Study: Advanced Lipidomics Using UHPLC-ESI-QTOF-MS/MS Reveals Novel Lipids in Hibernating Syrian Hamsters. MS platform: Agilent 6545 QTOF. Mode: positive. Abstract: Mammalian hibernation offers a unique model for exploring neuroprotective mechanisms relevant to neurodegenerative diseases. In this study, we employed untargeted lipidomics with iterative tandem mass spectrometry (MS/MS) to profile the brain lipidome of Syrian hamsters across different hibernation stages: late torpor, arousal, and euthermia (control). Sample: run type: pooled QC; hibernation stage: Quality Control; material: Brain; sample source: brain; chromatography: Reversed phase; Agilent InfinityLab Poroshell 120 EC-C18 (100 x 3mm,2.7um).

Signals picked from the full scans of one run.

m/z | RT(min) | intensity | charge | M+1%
766.579 | 8.02 | 8.8e2 | 1 | 62
1456.035 | 8.02 | 8.1e2 | 1 | 70
1570.081 | 8.02 | 7.9e2 | - | -
918.661 | 8.02 | 7.7e2 | - | -
577.519 | 8.03 | 7.9e3 | 1 | 40
738.504 | 8.03 | 4.7e3 | 1 | 42
862.554 | 8.03 | 4.1e3 | 1 | 51
711.493 | 8.03 | 3.4e3 | - | -
866.489 | 8.03 | 2.9e3 | 1 | 67
760.487 | 8.03 | 2.0e3 | - | -
1502.019 | 8.03 | 1.9e3 | 1 | 93
826.475 | 8.03 | 1.8e3 | 1 | 41
689.512 | 8.03 | 1.7e3 | - | -
972.433 | 8.03 | 1.6e3 | 1 | 54
824.481 | 8.03 | 1.1e3 | 1 | 46
892.482 | 8.03 | 9.3e2 | 1 | 60
114.110 | 8.03 | 7.6e2 | - | -
643.529 | 8.03 | 7.5e2 | - | -
761.642 | 8.05 | 2.0e3 | - | -
852.621 | 8.05 | 1.5e3 | 1 | 53
882.484 | 8.05 | 1.2e3 | - | -
733.476 | 8.05 | 1.1e3 | 1 | 61
842.565 | 8.05 | 1.0e3 | 1 | 66
805.618 | 8.07 | 4.1e3 | 1 | 51
724.569 | 8.07 | 3.4e3 | 1 | 48
739.572 | 8.07 | 3.2e3 | - | -
734.613 | 8.07 | 1.4e3 | 1 | 57
599.503 | 8.07 | 8.6e2 | - | -
702.587 | 8.08 | 1.8e3 | 1 | 59
701.580 | 8.08 | 7.9e2 | - | -
641.548 | 8.10 | 7.4e2 | - | -
449.338 | 8.12 | 2.1e3 | - | -
876.622 | 8.12 | 2.1e3 | 1 | 61
880.555 | 8.12 | 1.4e3 | - | -
738.623 | 8.12 | 1.2e3 | 1 | 51
799.646 | 8.12 | 1.1e3 | - | -
744.543 | 8.12 | 1.0e3 | - | -
781.631 | 8.12 | 1.0e3 | - | -
930.667 | 8.12 | 7.8e2 | - | -
756.634 | 8.13 | 5.1e3 | 1 | 52
898.627 | 8.13 | 1.2e3 | 1 | 65
443.344 | 8.13 | 8.8e2 | - | -
840.563 | 8.13 | 8.3e2 | - | -
922.565 | 8.13 | 8.0e2 | 1 | 69
116.144 | 8.13 | 7.8e2 | - | -
824.660 | 8.17 | 2.6e3 | 1 | 57
823.512 | 8.18 | 2.6e3 | 1 | 58
806.646 | 8.18 | 2.4e3 | 1 | 58
846.642 | 8.18 | 1.7e3 | 1 | 67
862.606 | 8.18 | 1.1e3 | 1 | 51
948.581 | 8.18 | 1.1e3 | 1 | 55
409.320 | 8.20 | 4.8e3 | 1 | 33
782.650 | 8.20 | 4.2e3 | 1 | 49
895.480 | 8.20 | 1.2e3 | - | -
424.339 | 8.20 | 1.1e3 | - | -
906.571 | 8.20 | 8.8e2 | 1 | 51
764.638 | 8.20 | 8.8e2 | 1 | 69
694.619 | 8.20 | 8.5e2 | - | -
415.274 | 8.22 | 1.4e3 | - | -
999.452 | 8.22 | 1.2e3 | 1 | 39
831.632 | 8.22 | 1.2e3 | 1 | 70
908.492 | 8.22 | 9.7e2 | 1 | 67
112.112 | 8.22 | 8.8e2 | - | -
737.513 | 8.22 | 8.7e2 | - | -
845.494 | 8.22 | 7.4e2 | - | -
395.305 | 8.23 | 5.3e3 | 1 | 26
807.570 | 8.23 | 5.0e3 | - | -
443.305 | 8.23 | 4.6e3 | 1 | 27
429.289 | 8.23 | 4.0e3 | - | -
892.504 | 8.23 | 3.3e3 | 1 | 53
457.321 | 8.23 | 3.2e3 | - | -
918.498 | 8.23 | 1.1e3 | 1 | 66
802.605 | 8.23 | 1.1e3 | 1 | 45
1554.051 | 8.23 | 1.0e3 | 1 | 77
878.637 | 8.25 | 5.2e3 | 1 | 51
848.626 | 8.25 | 4.1e3 | 1 | 43
1532.066 | 8.25 | 2.1e3 | 1 | 95
437.352 | 8.25 | 2.0e3 | - | -
890.638 | 8.25 | 1.5e3 | - | -
850.494 | 8.25 | 1.2e3 | - | -
603.534 | 8.25 | 1.2e3 | - | -
804.493 | 8.25 | 1.1e3 | 1 | 70
736.527 | 8.25 | 9.5e2 | - | -
835.599 | 8.27 | 6.5e3 | 1 | 59
423.336 | 8.27 | 3.8e3 | - | -
855.634 | 8.27 | 2.3e3 | 1 | 51
852.490 | 8.27 | 1.9e3 | 1 | 62
445.377 | 8.27 | 1.1e3 | - | -
687.549 | 8.27 | 9.7e2 | - | -
585.478 | 8.27 | 7.7e2 | - | -
896.481 | 8.27 | 7.2e2 | - | -
725.517 | 8.28 | 6.7e3 | 1 | 43
756.553 | 8.28 | 6.7e3 | 1 | 51
731.605 | 8.28 | 2.9e3 | 1 | 44
761.505 | 8.28 | 1.6e3 | - | -
814.606 | 8.28 | 1.2e3 | 1 | 61
339.290 | 8.28 | 1.1e3 | - | -
763.529 | 8.28 | 1.1e3 | - | -
713.563 | 8.28 | 1.0e3 | - | -
572.451 | 8.28 | 9.6e2 | - | -
794.570 | 8.28 | 9.4e2 | 1 | 51
765.585 | 8.28 | 9.3e2 | - | -
628.537 | 8.28 | 7.7e2 | - | -
778.538 | 8.30 | 3.6e3 | 1 | 53
998.449 | 8.30 | 2.0e3 | - | -
772.639 | 8.30 | 1.1e3 | - | -
425.366 | 8.30 | 8.1e2 | - | -
505.387 | 8.32 | 2.3e3 | - | -
103.131 | 8.32 | 2.0e3 | - | -
736.569 | 8.32 | 1.4e3 | 1 | 53
399.317 | 8.32 | 1.1e3 | - | -
800.522 | 8.32 | 9.2e2 | 1 | 61
714.584 | 8.32 | 7.8e2 | - | -
152.107 | 8.32 | 7.7e2 | - | -
838.711 | 8.32 | 7.3e2 | - | -
170.154 | 8.33 | 4.5e3 | 1 | 16
608.572 | 8.33 | 3.8e3 | 1 | 46
153.139 | 8.33 | 2.9e3 | - | -
954.606 | 8.33 | 1.3e3 | 1 | 62
550.519 | 8.33 | 8.1e2 | - | -
178.126 | 8.33 | 7.3e2 | - | -
377.329 | 8.35 | 9.4e2 | - | -
164.924 | 8.35 | 8.3e2 | - | -
223.116 | 8.37 | 2.8e3 | - | -
112.095 | 8.37 | 1.2e3 | - | -
572.502 | 8.37 | 7.2e2 | - | -
577.519 | 8.38 | 2.5e3 | 1 | 57
188.968 | 8.38 | 8.9e2 | - | -
629.550 | 8.40 | 2.7e3 | 1 | 46
579.534 | 8.40 | 2.2e3 | 1 | 36
190.941 | 8.40 | 1.5e3 | - | -
106.966 | 8.40 | 1.1e3 | - | -
105.029 | 8.40 | 1.1e3 | - | -
703.531 | 8.40 | 8.3e2 | - | -
276.144 | 8.42 | 1.4e3 | - | -
241.003 | 8.42 | 1.2e3 | - | -
230.248 | 8.42 | 7.5e2 | - | -
128.954 | 8.43 | 4.4e3 | - | -
239.149 | 8.43 | 2.7e3 | - | -
104.992 | 8.43 | 7.9e2 | - | -
792.552 | 8.45 | 3.5e3 | 1 | 45
692.559 | 8.45 | 3.4e3 | 1 | 48
110.096 | 8.45 | 2.6e3 | - | -
850.558 | 8.45 | 2.5e3 | 1 | 47
770.564 | 8.45 | 1.6e3 | - | -
213.009 | 8.45 | 9.1e2 | - | -
316.234 | 8.45 | 8.2e2 | - | -
791.542 | 8.47 | 2.8e3 | - | -
716.554 | 8.47 | 1.3e3 | - | -
162.112 | 8.47 | 9.9e2 | - | -
198.993 | 8.47 | 9.4e2 | - | -
435.266 | 8.47 | 9.0e2 | - | -
309.227 | 8.47 | 8.2e2 | - | -
764.520 | 8.48 | 4.6e3 | 1 | 47
800.660 | 8.48 | 1.9e3 | 1 | 53
823.595 | 8.48 | 1.2e3 | - | -
655.565 | 8.48 | 1.1e3 | 1 | 55
822.641 | 8.48 | 8.6e2 | - | -
872.541 | 8.48 | 7.6e2 | - | -
720.595 | 8.50 | 1.4e3 | - | -
828.622 | 8.52 | 5.9e3 | 1 | 51
800.591 | 8.52 | 2.9e3 | 1 | 48
874.643 | 8.52 | 2.6e3 | 1 | 46
906.668 | 8.52 | 1.7e3 | 1 | 60
743.604 | 8.52 | 1.4e3 | - | -
638.584 | 8.52 | 9.2e2 | - | -
1062.441 | 8.52 | 8.6e2 | - | -
816.615 | 8.53 | 7.3e3 | 1 | 51
852.622 | 8.53 | 3.2e3 | 1 | 54
809.668 | 8.53 | 2.6e3 | 1 | 27
786.655 | 8.53 | 2.5e3 | - | -
834.482 | 8.53 | 2.2e3 | 1 | 50
888.623 | 8.53 | 1.3e3 | 1 | 53
846.600 | 8.53 | 1.3e3 | 1 | 69
932.587 | 8.53 | 1.2e3 | 1 | 40
832.489 | 8.53 | 1.2e3 | 1 | 58
327.201 | 8.53 | 9.0e2 | - | -
395.305 | 8.55 | 7.8e3 | 1 | 22
409.321 | 8.55 | 6.9e3 | - | -
423.336 | 8.55 | 5.3e3 | 1 | 31
874.494 | 8.55 | 4.9e3 | 1 | 57
457.321 | 8.55 | 4.3e3 | 1 | 30
1518.027 | 8.55 | 1.5e3 | 1 | 102
1561.992 | 8.55 | 1.2e3 | 1 | 99
900.489 | 8.55 | 1.2e3 | 1 | 55
877.469 | 8.55 | 1.1e3 | 1 | 74
429.289 | 8.57 | 5.9e3 | 1 | 25
1496.046 | 8.57 | 3.3e3 | 1 | 106
786.487 | 8.57 | 3.0e3 | - | -
437.351 | 8.57 | 2.8e3 | - | -
1540.009 | 8.57 | 1.2e3 | 1 | 98
840.621 | 8.57 | 1.1e3 | 1 | 63
790.653 | 8.57 | 1.1e3 | 1 | 61
383.269 | 8.57 | 8.1e2 | - | -
822.540 | 8.57 | 7.9e2 | - | -
742.599 | 8.57 | 7.5e2 | - | -
850.643 | 8.58 | 3.3e3 | 1 | 46
800.520 | 8.58 | 2.4e3 | 1 | 55
948.709 | 8.58 | 2.3e3 | 1 | 59
444.308 | 8.58 | 1.7e3 | - | -
